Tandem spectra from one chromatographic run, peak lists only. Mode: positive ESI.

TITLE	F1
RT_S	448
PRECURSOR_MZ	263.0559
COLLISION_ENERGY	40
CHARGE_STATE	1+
# ProductMz	I %
54.938	5
55.891	6
67.054	10
81.070	12
85.999	5
91.054	10
93.070	9
95.085	9
105.070	5
107.085	10
119.086	7
181.827	5
191.057	5
234.274	8
245.227	7
263.056	100
END

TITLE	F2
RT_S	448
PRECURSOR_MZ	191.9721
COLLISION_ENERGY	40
# ProductMz	I %
58.065	30
90.948	41
105.070	100
121.064	29
122.131	35
123.945	46
133.065	70
177.956	33
END

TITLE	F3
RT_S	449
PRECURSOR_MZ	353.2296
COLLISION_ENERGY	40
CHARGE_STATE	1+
# ProductMz	I %
101.060	1
335.220	1
353.229	100
END

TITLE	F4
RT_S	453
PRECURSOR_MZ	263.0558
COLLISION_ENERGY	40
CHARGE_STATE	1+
# ProductMz	I %
74.941	5
81.070	5
87.044	4
95.085	10
105.070	5
119.085	10
147.842	5
220.246	5
245.226	7
246.078	5
263.056	100
END

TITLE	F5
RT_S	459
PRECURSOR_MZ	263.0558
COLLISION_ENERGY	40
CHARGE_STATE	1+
# ProductMz	I %
67.054	11
79.014	8
81.070	18
91.054	13
93.070	10
95.086	21
105.070	18
107.086	8
108.935	6
109.101	10
119.085	8
121.946	8
133.101	8
208.942	10
208.952	8
245.226	8
263.056	100
END

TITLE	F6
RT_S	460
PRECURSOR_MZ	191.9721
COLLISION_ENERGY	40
# ProductMz	I %
50.032	33
58.065	42
93.070	48
105.070	100
109.997	32
117.070	62
132.958	41
133.065	52
END

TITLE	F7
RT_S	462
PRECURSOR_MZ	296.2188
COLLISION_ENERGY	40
# ProductMz	I %
74.062	90
74.064	63
264.192	100
296.218	87
296.223	92
END

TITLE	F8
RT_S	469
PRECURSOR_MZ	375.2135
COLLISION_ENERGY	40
# ProductMz	I %
63.064	2
67.054	2
69.083	2
79.054	2
81.070	2
86.096	2
91.054	3
105.070	3
105.970	2
108.009	2
125.912	2
222.273	2
339.193	2
357.202	6
375.213	100
END

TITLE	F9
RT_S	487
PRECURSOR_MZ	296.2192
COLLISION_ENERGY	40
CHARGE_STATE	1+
# ProductMz	I %
69.070	2
81.018	2
81.070	4
91.054	2
93.070	2
95.085	4
109.101	1
119.969	2
133.065	2
134.104	1
147.185	2
156.191	2
168.860	1
210.864	2
278.219	5
296.219	100
END

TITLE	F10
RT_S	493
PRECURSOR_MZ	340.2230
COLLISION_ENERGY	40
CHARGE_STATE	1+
# ProductMz	I %
85.053	1
340.223	100
END

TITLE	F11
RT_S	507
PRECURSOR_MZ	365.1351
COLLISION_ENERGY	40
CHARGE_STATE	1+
# ProductMz	I %
243.099	2
365.135	100
END

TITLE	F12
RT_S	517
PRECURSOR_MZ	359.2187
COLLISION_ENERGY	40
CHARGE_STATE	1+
# ProductMz	I %
67.054	1
70.065	1
71.086	1
79.054	1
81.070	1
93.070	1
95.086	1
119.085	1
121.983	1
184.074	1
208.941	1
219.099	1
275.742	1
301.759	1
303.752	1
341.208	1
341.316	1
359.218	100
END

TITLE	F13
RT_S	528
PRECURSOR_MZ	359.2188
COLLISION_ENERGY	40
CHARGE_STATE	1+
# ProductMz	I %
67.054	3
69.070	2
81.070	4
86.096	2
91.054	2
91.057	2
95.086	4
106.995	2
117.070	1
152.047	2
184.074	4
184.856	2
227.816	1
304.749	2
341.209	4
342.255	2
359.219	100
END

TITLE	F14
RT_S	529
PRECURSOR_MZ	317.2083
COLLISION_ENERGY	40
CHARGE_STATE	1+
# ProductMz	I %
317.165	1
317.208	100
END

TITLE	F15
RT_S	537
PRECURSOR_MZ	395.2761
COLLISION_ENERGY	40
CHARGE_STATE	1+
# ProductMz	I %
86.096	1
184.074	2
208.948	1
395.276	100
END

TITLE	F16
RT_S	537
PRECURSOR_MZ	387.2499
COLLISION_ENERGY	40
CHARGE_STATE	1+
# ProductMz	I %
54.999	1
91.054	1
102.930	1
106.992	1
125.000	2
137.108	2
184.074	4
238.157	2
303.755	2
387.249	100
END

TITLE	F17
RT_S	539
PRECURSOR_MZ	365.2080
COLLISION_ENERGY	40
# ProductMz	I %
56.940	2
56.965	2
62.982	5
69.070	2
105.070	2
109.101	2
193.791	2
347.194	3
347.342	6
348.289	4
365.208	100
END

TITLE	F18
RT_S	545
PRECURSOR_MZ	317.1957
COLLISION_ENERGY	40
# ProductMz	I %
67.054	55
81.070	94
89.930	61
91.054	100
91.070	52
105.070	65
119.085	63
161.133	58
172.992	51
182.162	52
184.074	58
187.148	56
193.788	51
299.202	60
303.745	76
303.761	70
END

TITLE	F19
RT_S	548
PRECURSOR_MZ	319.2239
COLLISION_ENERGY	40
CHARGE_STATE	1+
# ProductMz	I %
67.054	1
79.054	1
81.070	1
91.054	1
95.086	1
105.070	1
107.085	1
109.101	1
119.086	1
184.073	1
208.942	1
218.868	1
220.883	1
267.714	1
282.812	1
289.133	2
301.215	1
303.745	1
305.017	1
308.900	1
319.224	100
END

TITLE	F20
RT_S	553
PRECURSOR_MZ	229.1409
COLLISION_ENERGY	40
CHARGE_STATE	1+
# ProductMz	I %
55.055	2
67.054	4
69.070	4
81.070	2
83.085	2
93.070	4
95.085	4
96.089	4
98.105	2
99.910	2
105.070	3
109.101	3
116.972	3
117.070	4
119.085	3
129.070	3
131.085	4
133.162	2
145.101	5
155.085	2
159.117	3
169.101	4
173.011	2
173.132	2
187.027	4
201.009	3
217.037	3
229.141	100
END

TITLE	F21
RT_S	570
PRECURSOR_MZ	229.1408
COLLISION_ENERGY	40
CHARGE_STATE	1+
# ProductMz	I %
95.085	2
96.089	2
105.070	2
131.086	2
157.990	2
166.952	2
168.795	2
173.011	2
174.102	2
178.955	2
187.027	2
201.009	2
203.101	2
213.819	2
217.037	2
229.141	100
END

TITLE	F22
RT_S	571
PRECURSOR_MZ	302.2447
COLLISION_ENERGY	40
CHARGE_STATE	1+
# ProductMz	I %
104.107	1
184.073	1
302.245	100
END

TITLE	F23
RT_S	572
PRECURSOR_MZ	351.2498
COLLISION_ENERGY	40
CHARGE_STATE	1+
# ProductMz	I %
55.054	8
57.046	8
57.981	8
107.847	9
155.034	11
198.863	10
202.768	12
351.250	100
END

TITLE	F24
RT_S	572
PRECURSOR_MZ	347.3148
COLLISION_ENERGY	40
# ProductMz	I %
57.070	100
67.054	43
81.070	32
109.101	67
179.174	29
293.037	31
303.753	44
END

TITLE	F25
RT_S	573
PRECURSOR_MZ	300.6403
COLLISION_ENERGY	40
# ProductMz	I %
86.096	52
89.059	62
91.054	47
93.070	47
125.000	47
129.078	37
156.942	42
184.073	100
214.939	77
218.868	61
256.003	59
END

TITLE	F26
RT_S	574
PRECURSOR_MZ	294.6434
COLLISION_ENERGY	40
# ProductMz	I %
52.923	43
57.070	66
67.054	69
71.085	63
79.872	54
79.986	46
81.070	100
86.096	57
95.085	82
105.070	59
119.085	86
123.117	50
161.132	54
208.948	78
210.134	47
254.007	78
END

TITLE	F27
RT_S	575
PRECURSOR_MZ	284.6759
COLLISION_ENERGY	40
# ProductMz	I %
57.070	100
69.070	71
89.059	61
93.070	65
95.086	81
102.091	79
125.841	74
267.211	93
END

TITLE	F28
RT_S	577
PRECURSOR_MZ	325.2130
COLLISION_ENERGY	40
# ProductMz	I %
67.054	6
69.070	6
77.008	6
81.070	10
86.096	7
93.070	7
93.950	5
95.019	10
95.085	9
107.086	6
129.937	5
135.117	5
143.025	6
184.074	9
208.906	5
256.730	6
303.759	7
325.213	100
END

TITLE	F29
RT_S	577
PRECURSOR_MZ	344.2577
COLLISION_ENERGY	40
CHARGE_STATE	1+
# ProductMz	I %
70.065	26
88.076	70
89.060	59
93.070	32
106.086	100
133.086	56
151.920	26
184.073	35
303.754	32
327.200	42
END

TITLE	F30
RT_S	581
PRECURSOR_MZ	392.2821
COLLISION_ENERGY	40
# ProductMz	I %
55.054	7
86.096	12
95.085	9
108.011	8
126.022	19
137.046	7
138.022	7
149.023	9
164.037	11
184.073	18
208.944	7
275.173	5
281.721	6
297.952	5
303.756	10
307.925	6
319.350	6
322.205	6
374.271	11
392.282	100
END

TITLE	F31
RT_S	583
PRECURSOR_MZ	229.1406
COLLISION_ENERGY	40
# ProductMz	I %
55.054	2
57.070	2
65.995	1
67.054	2
69.070	2
69.103	2
71.085	1
81.070	2
84.081	2
91.038	1
95.086	2
96.089	2
157.990	1
173.011	2
187.026	3
201.009	2
203.022	2
208.941	1
214.214	1
214.962	1
217.037	4
229.141	100
END

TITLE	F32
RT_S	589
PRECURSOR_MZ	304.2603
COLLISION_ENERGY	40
# ProductMz	I %
65.039	1
67.054	2
79.054	3
81.070	3
93.070	5
95.049	1
95.085	2
105.070	2
107.085	2
112.009	1
119.085	2
121.101	4
145.101	2
147.117	2
157.101	1
198.911	1
202.908	2
208.946	2
218.868	2
221.153	2
300.771	1
304.260	100
END

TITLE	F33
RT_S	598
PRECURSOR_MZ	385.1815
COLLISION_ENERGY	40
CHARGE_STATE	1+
# ProductMz	I %
67.054	7
72.937	9
79.054	4
81.070	5
90.948	9
91.054	6
93.070	8
105.070	7
108.958	5
119.085	6
134.989	5
144.994	5
146.989	4
152.999	4
163.020	4
165.000	13
165.971	5
166.979	5
168.995	4
172.990	4
178.979	5
184.073	11
184.990	5
208.943	5
303.753	6
330.180	6
383.164	5
385.182	100
END

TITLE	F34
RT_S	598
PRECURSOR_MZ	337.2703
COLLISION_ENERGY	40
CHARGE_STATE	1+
# ProductMz	I %
65.072	1
67.054	1
69.070	1
69.956	1
74.998	1
80.050	1
95.086	1
208.943	1
220.179	1
220.918	1
302.063	1
303.750	1
337.271	100
END

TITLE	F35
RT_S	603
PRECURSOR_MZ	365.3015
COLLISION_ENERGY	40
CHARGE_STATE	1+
# ProductMz	I %
99.063	2
365.301	100
END

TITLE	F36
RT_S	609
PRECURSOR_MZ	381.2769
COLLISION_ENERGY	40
# ProductMz	I %
303.748	13
349.179	10
353.211	9
381.272	100
END

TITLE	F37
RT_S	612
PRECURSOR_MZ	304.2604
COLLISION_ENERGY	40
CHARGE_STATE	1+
# ProductMz	I %
95.086	3
121.101	2
137.021	2
199.058	3
208.945	4
218.869	3
256.003	4
300.047	3
304.261	100
END

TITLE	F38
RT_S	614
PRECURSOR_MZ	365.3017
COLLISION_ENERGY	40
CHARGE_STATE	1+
# ProductMz	I %
69.070	1
81.070	1
95.085	1
208.949	1
303.753	1
365.302	100
END

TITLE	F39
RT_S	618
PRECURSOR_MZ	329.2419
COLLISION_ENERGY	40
# ProductMz	I %
51.051	1
56.035	1
67.054	1
71.097	1
79.054	1
90.079	1
93.070	1
98.984	2
129.019	1
147.117	1
159.117	1
168.145	1
329.242	100
END

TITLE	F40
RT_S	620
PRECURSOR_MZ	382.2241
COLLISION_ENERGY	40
# ProductMz	I %
57.935	13
116.972	27
116.985	34
131.000	34
134.995	21
140.984	30
143.000	22
145.016	13
149.011	11
157.016	18
158.995	16
161.011	14
167.036	12
173.011	23
174.990	100
177.006	40
187.026	15
189.005	82
199.026	13
203.022	28
208.941	15
223.098	12
303.742	12
303.759	23
354.205	11
359.209	43
368.255	14
377.219	39
END

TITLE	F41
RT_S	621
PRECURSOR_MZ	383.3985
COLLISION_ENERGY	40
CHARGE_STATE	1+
# ProductMz	I %
92.865	55
102.018	62
109.101	53
208.943	100
303.762	67
338.342	58
350.406	62
END

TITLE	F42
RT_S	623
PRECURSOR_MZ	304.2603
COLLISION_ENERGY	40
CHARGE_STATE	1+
# ProductMz	I %
67.054	5
79.054	6
81.070	8
90.977	3
93.070	8
95.085	6
107.086	7
108.089	3
121.101	8
122.105	3
135.117	4
136.120	4
149.132	3
214.874	4
218.868	4
228.906	3
244.770	3
304.260	100
END

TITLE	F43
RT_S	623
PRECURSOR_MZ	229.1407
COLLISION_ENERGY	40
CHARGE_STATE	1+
# ProductMz	I %
52.931	1
64.995	1
83.085	1
84.960	1
109.101	1
147.117	1
157.016	1
157.990	2
173.010	2
185.029	1
187.026	3
201.009	3
202.016	1
208.941	1
217.037	2
229.141	100
END

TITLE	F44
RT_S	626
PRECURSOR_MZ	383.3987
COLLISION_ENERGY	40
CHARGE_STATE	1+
# ProductMz	I %
67.054	51
69.070	50
81.070	100
95.085	88
107.086	60
109.101	65
135.116	45
139.968	39
140.873	48
177.120	38
209.854	38
282.902	40
303.749	48
END

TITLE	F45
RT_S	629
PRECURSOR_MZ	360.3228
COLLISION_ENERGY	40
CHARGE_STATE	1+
# ProductMz	I %
67.054	1
81.070	1
90.078	1
90.081	1
93.070	2
121.101	1
197.989	1
208.944	1
251.054	1
303.760	1
355.963	1
360.323	100
END

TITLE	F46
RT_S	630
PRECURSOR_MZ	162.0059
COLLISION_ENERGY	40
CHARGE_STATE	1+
# ProductMz	I %
67.945	31
79.054	43
90.055	40
95.049	72
105.033	100
105.070	42
111.993	32
117.980	89
133.028	86
133.975	55
135.044	99
136.986	31
138.885	35
151.986	59
END

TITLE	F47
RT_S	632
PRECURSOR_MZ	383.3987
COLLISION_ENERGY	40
# ProductMz	I %
57.070	65
67.054	89
71.085	63
81.070	100
91.054	86
94.997	67
95.086	81
123.116	54
132.995	54
145.953	59
208.946	84
267.974	60
303.763	71
373.661	57
END

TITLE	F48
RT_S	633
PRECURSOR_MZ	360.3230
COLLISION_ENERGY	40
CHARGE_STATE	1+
# ProductMz	I %
57.080	1
69.002	1
71.086	1
71.939	1
90.079	1
90.081	1
95.085	1
115.061	1
303.756	1
360.323	100
END

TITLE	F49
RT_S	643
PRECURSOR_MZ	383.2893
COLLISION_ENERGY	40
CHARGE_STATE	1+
# ProductMz	I %
78.983	3
81.021	3
81.070	4
89.060	3
95.086	4
153.052	3
157.102	3
202.134	3
208.946	5
229.740	3
249.763	3
303.755	6
315.324	3
361.415	3
383.289	100
END

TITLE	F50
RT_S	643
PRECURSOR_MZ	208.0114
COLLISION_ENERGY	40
# ProductMz	I %
58.889	10
116.968	100
173.097	10
END

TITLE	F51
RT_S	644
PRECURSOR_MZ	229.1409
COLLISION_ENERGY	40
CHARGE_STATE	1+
# ProductMz	I %
51.940	1
69.070	1
81.070	1
82.040	1
84.960	3
95.086	1
124.914	1
146.974	1
157.990	2
173.011	2
187.027	2
201.009	3
202.017	1
209.924	1
217.037	2
229.141	100
END

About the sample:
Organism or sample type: Homo sapiens
Acquired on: Thermo Q Exactive HF-X Orbitrap
This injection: material: monocytes (cultured cells); treatment: beta-glucan; method: reversed phase C18, positive mode; sample source: Cultured cells; chromatography: Reversed phase; ACQUITY UPLC BEH C18 (100 x 2.1mm,1.7um)
Dataset: Lactate activates trained immunity by fueling the tricarboxylic acid cycle and regulating histone lactylation
Accession: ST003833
